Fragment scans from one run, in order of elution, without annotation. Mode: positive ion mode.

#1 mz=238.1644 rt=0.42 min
84.081 40
91.053 112
95.048 51
103.052 23
118.064 25
119.048 262
120.051 24
121.065 28
123.043 400
124.047 38
129.101 38
136.075 999
137.077 102
147.042 126
165.053 226
166.055 43
182.080 73

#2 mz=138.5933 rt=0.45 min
70.066 257
77.038 81
91.054 284
93.069 88
95.050 34
103.053 999
104.056 104
105.044 95
118.064 157
119.071 82
120.079 752
121.081 64
130.064 167
131.072 35
136.930 35

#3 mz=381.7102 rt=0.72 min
84.044 50
84.080 112
91.052 140
101.069 41
110.068 47
119.048 218
128.080 51
129.063 67
129.101 487
132.101 65
136.074 999
137.077 169
138.056 89
147.044 108
168.067 39
173.124 96
181.096 50
201.123 86
210.110 49
211.116 68
215.137 275
216.144 42
239.147 97
240.134 226
252.074 50
258.137 49
297.145 177
327.150 41

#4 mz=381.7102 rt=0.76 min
84.047 55
84.080 118
91.055 47
119.049 166
128.081 44
129.065 64
129.101 304
136.074 999
137.078 67
147.041 78
215.137 228
239.150 208
240.134 230

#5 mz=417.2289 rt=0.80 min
70.066 47
84.045 74
84.080 48
91.052 75
119.048 102
128.080 44
129.063 52
129.101 401
130.104 41
136.074 999
137.078 109
146.092 58
147.042 97
169.133 182
181.057 35
181.095 109
189.086 33
197.125 82
202.086 89
239.116 59
239.150 81
240.108 33
240.135 148
254.148 48
286.174 115
292.126 43
351.165 36
391.194 41

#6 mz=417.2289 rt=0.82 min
70.067 30
72.080 23
84.081 42
91.054 69
101.070 41
119.049 83
128.080 32
129.064 63
129.101 293
130.103 23
136.074 999
137.078 87
138.126 35
146.091 51
147.041 130
169.133 160
181.096 85
189.120 44
197.125 51
211.120 38
212.101 27
239.112 37
239.149 139
240.096 34
240.134 148
268.170 36
286.177 134
368.193 26

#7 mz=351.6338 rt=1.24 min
84.044 32
86.097 131
91.055 62
119.047 74
129.100 30
136.074 999
137.079 134
189.122 47
196.040 38
202.048 29
214.051 43
224.031 39
226.049 31
232.060 30
242.043 109
249.158 56
250.075 37
260.054 88
273.078 51
278.061 30
281.053 30
282.031 56
295.076 41
299.064 55
301.107 35
325.083 160
326.084 37
347.071 36

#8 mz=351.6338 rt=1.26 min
86.096 73
91.054 48
119.048 75
124.044 28
136.074 999
137.077 107
189.120 72
200.073 33
207.053 30
235.069 27
238.052 27
242.046 79
249.158 60
250.077 36
256.059 31
260.053 47
273.079 33
281.051 42
311.065 32
317.078 43
325.077 105

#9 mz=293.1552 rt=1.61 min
84.042 73
84.082 165
91.054 315
118.063 96
119.047 311
120.080 384
121.082 57
128.078 51
129.068 54
129.101 620
130.067 57
136.073 999
137.077 105
144.080 49
146.060 94
147.042 266
188.071 100
231.124 60
239.151 99
240.128 48

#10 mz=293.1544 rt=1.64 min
83.061 29
84.044 28
84.080 278
91.053 280
92.056 41
101.072 36
107.048 48
118.064 34
119.047 305
120.052 35
120.079 105
121.082 20
128.081 47
129.068 30
129.101 554
130.106 38
136.074 999
137.078 78
147.043 173
202.087 29
222.119 30
239.147 70
240.137 29

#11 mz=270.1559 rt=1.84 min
84.080 324
91.053 40
93.070 30
103.053 438
115.049 67
120.079 999
121.083 141
129.101 667
130.084 150
130.102 70
139.085 32
147.111 151
152.140 27
157.060 66
184.112 35
197.163 24
209.090 107
218.150 56
224.172 41
226.118 135
244.128 50

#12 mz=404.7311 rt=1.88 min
84.081 89
86.096 40
103.055 74
110.070 38
120.079 999
121.082 75
129.101 583
130.085 106
130.103 32
147.112 70
155.090 28
157.059 35
200.136 35
203.069 23
207.113 39
209.089 41
218.149 107
226.117 95
244.126 97
266.120 39
305.129 20
313.145 29
331.158 38
331.233 52

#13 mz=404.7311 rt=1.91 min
84.081 152
103.053 46
110.071 75
120.080 999
121.084 83
129.016 33
129.102 582
130.088 95
130.103 68
147.111 109
148.058 34
155.094 36
155.113 29
185.132 30
208.112 30
209.096 41
218.150 86
226.117 155
244.124 88
266.121 81
313.151 57
323.142 49
331.160 43
331.233 54
339.199 29

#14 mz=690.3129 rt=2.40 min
171.076 100
182.043 415
183.147 999
184.151 103
200.102 196
201.086 213
211.142 200
218.112 380
219.114 55
228.168 55
242.149 52
246.041 147
263.068 775
264.072 96
331.197 70
339.202 467
340.204 108
360.119 145
409.210 50
411.224 100
428.250 916
429.253 211
445.211 308
446.214 77
473.206 402
474.210 110
601.265 125
690.314 135

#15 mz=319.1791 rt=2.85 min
84.080 106
86.096 37
91.054 26
103.054 158
104.055 20
120.079 999
121.082 84
129.101 365
130.086 40
147.110 31
157.059 24
209.090 28
218.147 43
226.116 75

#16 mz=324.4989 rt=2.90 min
70.066 48
83.060 38
86.096 61
93.045 29
103.053 82
110.070 999
111.072 53
120.079 629
121.082 60
129.100 28
138.066 29
162.101 95
166.060 128
166.084 81
189.110 26
190.095 23
191.126 34
207.122 386
208.123 41
217.107 166
223.153 32
235.117 496
236.120 42
257.112 23
263.111 30
273.123 23
285.108 26
290.156 25

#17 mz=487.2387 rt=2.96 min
70.065 34
91.053 44
101.069 30
115.085 41
119.047 98
120.078 54
129.100 134
136.073 999
137.076 99
147.041 103
165.052 53
181.094 137
182.078 68
198.121 48
226.115 109
239.147 69
240.131 79
245.125 30
247.105 40
258.156 29
292.125 126
293.111 62
310.136 30
369.189 31
387.200 42
390.162 105
404.226 51
407.189 100

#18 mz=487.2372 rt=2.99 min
70.065 37
91.053 43
101.068 36
115.084 46
119.047 91
120.078 55
129.099 139
136.073 999
137.076 113
147.041 107
165.051 53
181.094 117
182.079 56
198.119 52
226.115 117
239.146 55
240.131 90
245.126 35
247.104 33
292.125 124
293.110 55
310.136 30
369.187 34
387.197 38
390.161 106
391.163 31
404.225 55
407.187 110

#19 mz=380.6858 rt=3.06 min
84.043 76
86.095 57
91.053 40
103.051 81
112.085 49
119.048 62
120.078 999
121.080 74
123.042 60
129.099 39
130.044 59
136.073 283
140.078 38
147.043 62
155.039 111
157.100 58
165.050 108
185.096 63
228.097 51
231.111 43
245.125 73
268.122 304
270.120 43
273.149 51
287.144 516
288.149 77
304.171 157
321.199 67

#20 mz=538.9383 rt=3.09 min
70.064 30
110.068 26
116.067 182
129.099 44
136.072 999
137.074 76
169.128 21
183.144 67
211.140 42
215.134 143
235.139 34
299.133 990
300.136 111
327.128 440
328.132 50
330.197 20
426.194 44
427.249 73

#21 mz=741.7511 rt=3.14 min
86.095 89
129.099 217
173.124 540
175.117 86
198.120 145
201.119 281
216.093 127
216.129 137
226.114 369
337.179 77
354.207 239
383.196 240
400.226 170
425.244 137
470.768 77
503.239 100
524.311 88
592.324 301
592.825 205
593.328 104
643.366 73
660.337 841
661.339 315
730.398 184
731.407 98
732.423 104
732.922 81
741.752 999

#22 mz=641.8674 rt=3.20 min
70.065 28
129.100 27
130.047 38
147.074 236
169.131 20
173.126 146
201.120 71
216.094 48
216.131 38
227.100 63
244.126 999
245.129 118
303.127 33
398.200 20
416.210 23
440.246 21
503.241 32
631.334 21

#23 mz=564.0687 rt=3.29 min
86.097 204
104.053 61
120.080 999
121.084 94
129.102 86
130.068 46
132.101 81
136.075 783
137.078 70
157.133 39
171.112 59
175.090 194
181.097 56
182.081 152
187.144 70
199.108 62
203.085 231
207.113 738
208.115 105
215.139 49
226.155 50
233.149 80
235.108 302
236.111 51
283.145 122
284.156 39
329.151 351
330.157 95

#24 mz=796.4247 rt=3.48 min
101.070 39
136.074 67
183.147 277
184.151 28
211.143 240
212.145 27
228.169 33
242.148 70
247.106 35
249.158 118
277.153 129
292.128 305
293.112 297
294.115 46
310.139 430
311.141 78
339.201 489
340.204 88
374.206 88
423.225 50
487.291 30
502.264 50
503.252 48
520.276 999
521.279 284
522.282 57
615.350 37
796.424 87

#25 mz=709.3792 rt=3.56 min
86.096 418
120.079 271
129.101 262
136.074 337
166.084 360
183.147 377
201.103 329
211.143 251
228.132 408
229.096 522
233.127 887
243.107 411
261.122 550
339.202 659
342.181 798
347.171 284
357.150 263
365.181 262
470.240 680
513.313 676
541.278 310
568.316 769
568.816 598
569.316 260
698.373 501
698.875 481
706.357 999
707.360 470

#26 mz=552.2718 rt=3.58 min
84.044 36
101.069 49
119.047 33
136.074 999
137.076 98
141.063 38
165.052 120
182.079 161
183.147 228
184.149 29
197.126 31
211.141 115
230.111 27
247.105 102
268.164 155
269.121 33
292.127 103
293.111 129
299.136 512
300.140 95
310.138 27
327.132 245
328.133 47
351.200 124
369.211 58
426.200 32
497.268 31
523.252 28

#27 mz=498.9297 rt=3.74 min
70.064 78
84.079 47
120.078 999
121.081 94
129.099 285
141.098 136
169.093 141
186.119 159
199.103 149
201.118 37
217.129 266
218.132 44
219.144 379
220.148 56
227.098 263
240.128 40
245.123 111
247.139 158
258.139 85
276.150 61
318.175 38
326.164 107
333.185 48
374.164 39
404.243 40
461.264 96
462.228 47
467.248 68

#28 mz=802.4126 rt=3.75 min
86.094 201
200.135 185
228.129 254
244.087 375
245.180 207
266.119 260
279.128 199
323.140 175
355.154 197
357.169 154
358.129 226
395.689 321
396.190 160
408.228 235
436.222 999
437.226 242
445.222 276
445.724 161
471.212 201
623.304 353
623.804 230
661.331 187
680.324 162
680.825 160
736.867 408
737.367 348
737.867 169
790.372 408

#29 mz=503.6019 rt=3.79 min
70.065 70
84.079 41
120.078 999
121.081 85
129.099 235
141.099 124
144.098 48
161.124 44
169.093 155
186.119 150
199.103 145
201.119 36
217.128 268
218.131 43
219.144 356
220.148 50
227.098 283
245.124 116
247.139 150
272.155 85
290.165 63
318.175 40
326.164 113
333.186 42
462.227 45
474.257 68
474.757 44
475.279 96

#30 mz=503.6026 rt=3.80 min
70.064 79
120.077 999
121.081 102
129.099 281
141.098 157
144.099 80
161.125 68
162.018 47
169.093 156
186.119 173
199.103 180
217.129 291
218.132 51
219.144 379
220.147 61
227.098 293
229.029 49
245.123 126
247.139 170
272.157 133
290.165 47
326.164 92
333.188 45
374.165 43
418.261 48
462.228 45
474.258 71
475.280 95

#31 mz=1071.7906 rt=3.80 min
86.095 206
173.089 384
199.103 241
203.081 390
233.145 999
304.181 328
369.171 232
500.228 264
599.294 238
692.327 247
692.828 231
701.704 201
702.039 226
707.708 370
708.040 364
708.376 281
728.337 193
769.079 207
769.415 309
797.923 407
798.425 495
860.111 692
860.445 923
860.778 681
861.111 394
988.832 199
989.170 277
989.503 247

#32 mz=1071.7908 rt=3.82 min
86.095 190
173.088 367
199.103 263
203.080 427
233.144 999
304.181 317
316.162 205
369.170 262
387.180 194
500.228 288
599.293 228
692.325 276
692.826 215
701.702 191
702.036 237
702.365 216
707.707 250
708.039 282
708.373 237
769.413 212
797.924 309
798.424 379
860.109 481
860.443 719
860.778 509
861.112 275
861.445 195
989.498 242

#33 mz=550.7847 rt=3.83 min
70.065 148
120.078 118
127.083 60
130.049 61
133.058 97
136.071 415
155.077 359
183.145 283
211.140 69
213.082 185
217.129 248
230.109 999
231.112 104
235.139 224
240.165 130
245.124 220
252.129 150
253.031 79
254.031 73
255.026 253
263.135 133
268.159 59
298.065 63
337.216 461
338.219 66
365.212 315
399.197 125
401.096 86

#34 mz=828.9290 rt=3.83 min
136.072 999
155.078 208
181.093 663
183.144 176
211.140 119
240.165 129
264.130 119
268.161 211
275.097 207
292.124 559
310.206 115
349.145 297
351.196 160
367.227 152
374.231 150
379.191 154
399.158 109
478.258 138
489.260 114
527.218 116
654.858 115
655.364 137
658.352 123
683.367 109
683.874 122
772.389 532
773.391 294
828.928 637

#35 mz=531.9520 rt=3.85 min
70.064 95
84.079 42
120.078 999
121.080 99
129.098 309
141.098 138
169.092 135
186.119 130
199.103 159
217.128 295
218.132 45
219.144 452
220.147 74
227.097 301
228.100 43
240.129 93
245.122 122
246.176 76
247.138 175
258.137 32
315.161 38
316.159 43
326.163 117
333.185 49
374.165 44
462.225 55
516.783 75
517.282 50

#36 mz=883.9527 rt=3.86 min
86.094 39
136.072 95
147.072 125
173.124 207
201.118 566
202.119 61
217.128 89
235.139 50
244.124 999
245.125 180
255.163 59
261.119 46
263.133 35
300.185 655
301.187 100
408.188 34
435.252 44
463.247 100
530.278 49
652.333 123
652.833 110
695.339 40
733.860 73
734.367 70
734.867 39
816.426 86
817.422 50
883.951 146

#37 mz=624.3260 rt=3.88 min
116.067 34
217.076 30
393.963 21
475.985 21
477.980 42
539.995 115
558.006 40
622.017 999

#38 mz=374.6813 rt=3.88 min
70.064 82
104.050 173
118.062 109
130.062 124
130.082 203
132.076 140
141.060 84
142.060 57
143.066 42
144.076 144
146.056 580
147.060 55
157.092 95
159.087 355
170.054 89
175.102 270
181.093 47
183.144 135
185.088 301
186.089 43
188.066 999
189.068 109
203.097 183
205.092 76
211.138 42
246.140 73
314.110 39
316.124 72

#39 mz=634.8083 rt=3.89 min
70.064 76
86.094 49
120.078 48
136.072 84
228.128 76
229.088 54
233.124 93
243.103 97
246.114 30
261.117 55
261.153 29
279.127 999
280.132 126
325.145 48
340.119 36
342.170 70
357.145 104
359.199 62
390.170 41
442.187 28
453.197 33
470.227 81
504.210 55
583.242 28
589.298 28
600.266 50
617.292 111
618.296 40

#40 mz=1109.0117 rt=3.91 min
183.144 140
184.103 63
205.092 54
211.139 249
212.098 410
309.149 59
316.144 105
318.174 78
413.195 77
415.226 999
416.229 245
422.231 129
527.237 124
546.265 100
624.287 61
737.369 84
845.396 127
845.896 93
846.398 60
950.942 458
951.444 404
951.944 256
952.446 111
1006.468 60
1006.967 56
1007.478 65
1007.981 48
1109.012 969

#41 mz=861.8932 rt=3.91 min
70.065 39
120.077 44
136.072 179
157.093 100
166.082 53
183.144 45
185.087 237
211.138 30
253.112 161
268.159 42
299.133 381
300.136 70
327.127 499
328.131 112
332.154 44
350.164 999
351.167 198
369.207 61
421.201 90
426.194 141
427.199 35
479.253 27
497.263 87
523.245 28
636.330 31
637.274 29
660.323 72
794.393 31

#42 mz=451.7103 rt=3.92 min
70.065 42
86.095 76
102.051 43
120.077 558
121.079 67
132.097 113
136.072 999
137.076 84
141.093 33
169.097 66
197.123 52
199.102 152
207.107 617
208.109 88
217.037 33
227.098 167
235.102 381
236.103 79
243.128 114
261.127 41
283.136 190
298.131 29
309.152 30
311.131 72
332.151 44
358.190 58
382.168 121
383.171 40

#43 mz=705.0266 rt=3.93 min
120.077 956
121.081 131
129.099 134
141.099 152
169.093 318
199.104 191
217.128 482
219.144 999
220.146 156
227.098 518
228.100 134
243.128 112
245.123 261
247.139 705
248.143 113
264.118 185
297.152 207
316.161 110
318.175 154
326.165 298
327.166 215
345.174 196
396.186 102
426.195 121
444.207 100
677.013 110
677.346 109
687.018 94

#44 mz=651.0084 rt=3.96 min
70.064 68
120.078 999
121.081 98
129.099 126
141.098 154
169.093 196
186.120 74
199.104 171
217.129 338
218.132 54
219.144 874
220.147 130
227.097 382
228.100 47
240.129 52
243.129 54
244.088 61
245.123 168
247.139 430
248.142 80
316.159 55
318.175 65
326.165 200
333.185 47
374.164 54
473.229 51
544.952 50
545.285 53

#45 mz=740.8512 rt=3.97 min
70.065 59
120.077 41
129.099 38
166.082 92
167.077 78
181.093 35
185.088 136
209.088 67
217.129 230
218.133 38
226.150 247
227.153 39
233.090 224
245.122 139
261.085 115
263.133 999
264.136 170
326.164 79
358.138 44
374.165 38
389.212 74
585.331 43
588.292 51
610.812 82
611.313 85
633.329 81
714.370 141
715.374 61

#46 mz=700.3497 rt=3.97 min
120.078 999
169.093 299
199.103 343
204.128 752
217.128 853
219.144 846
227.097 881
228.098 336
245.123 554
247.138 814
264.117 702
297.153 915
325.148 438
326.164 872
327.166 916
328.168 287
345.174 860
351.196 477
355.158 280
363.185 275
396.185 327
426.196 402
471.217 444
658.328 666
658.829 457
673.333 610
673.836 521
676.354 686

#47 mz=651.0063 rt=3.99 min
70.064 55
120.077 999
121.080 73
129.099 118
141.098 153
169.092 235
171.144 45
186.119 84
199.102 171
217.128 329
218.132 59
219.144 975
220.146 136
227.097 380
228.101 47
240.127 48
244.087 75
245.122 159
247.137 453
248.142 68
318.174 64
326.164 212
374.163 55
462.227 46
471.216 50
473.232 46
544.947 45
545.284 46

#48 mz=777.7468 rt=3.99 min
86.094 187
131.114 330
136.072 349
155.077 115
175.114 117
181.092 75
183.144 144
208.092 80
214.150 97
225.118 186
242.144 999
243.147 171
249.153 227
264.129 76
268.159 129
277.148 193
292.121 173
351.196 120
367.227 79
405.204 584
406.208 137
464.745 182
465.247 107
518.288 134
530.330 167
645.355 101
761.416 129
761.919 103

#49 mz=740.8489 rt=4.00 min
70.063 121
120.075 212
129.099 77
136.073 128
167.076 69
185.085 155
217.127 312
218.134 84
219.144 160
226.149 252
233.088 216
245.121 149
247.139 122
261.084 139
263.133 999
264.135 183
318.173 92
326.164 145
372.216 84
389.212 72
392.176 90
460.736 75
496.257 105
585.325 90
633.326 72
634.336 73
714.366 115
715.380 91

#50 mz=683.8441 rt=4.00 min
120.077 663
121.081 73
129.098 147
141.099 79
169.093 158
186.119 189
187.141 78
199.102 145
217.128 327
219.144 999
220.146 185
227.097 410
245.122 210
247.138 706
248.141 155
276.151 87
318.173 152
326.164 306
333.174 112
372.202 103
403.198 110
473.227 113
480.235 164
525.258 172
525.761 84
560.780 151
561.277 123
579.303 89

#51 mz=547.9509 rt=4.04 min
70.064 78
120.077 999
121.080 92
129.098 206
141.098 64
169.092 78
186.118 126
199.102 113
217.128 242
219.144 91
227.097 240
245.122 117
247.138 55
258.138 61
267.143 362
268.147 81
276.149 48
295.137 234
296.141 53
326.164 91
333.184 44
376.209 39
394.204 76
404.241 35
461.262 79
462.226 37
467.246 85
467.749 40

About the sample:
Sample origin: Mus musculus
MS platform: impact
Preparation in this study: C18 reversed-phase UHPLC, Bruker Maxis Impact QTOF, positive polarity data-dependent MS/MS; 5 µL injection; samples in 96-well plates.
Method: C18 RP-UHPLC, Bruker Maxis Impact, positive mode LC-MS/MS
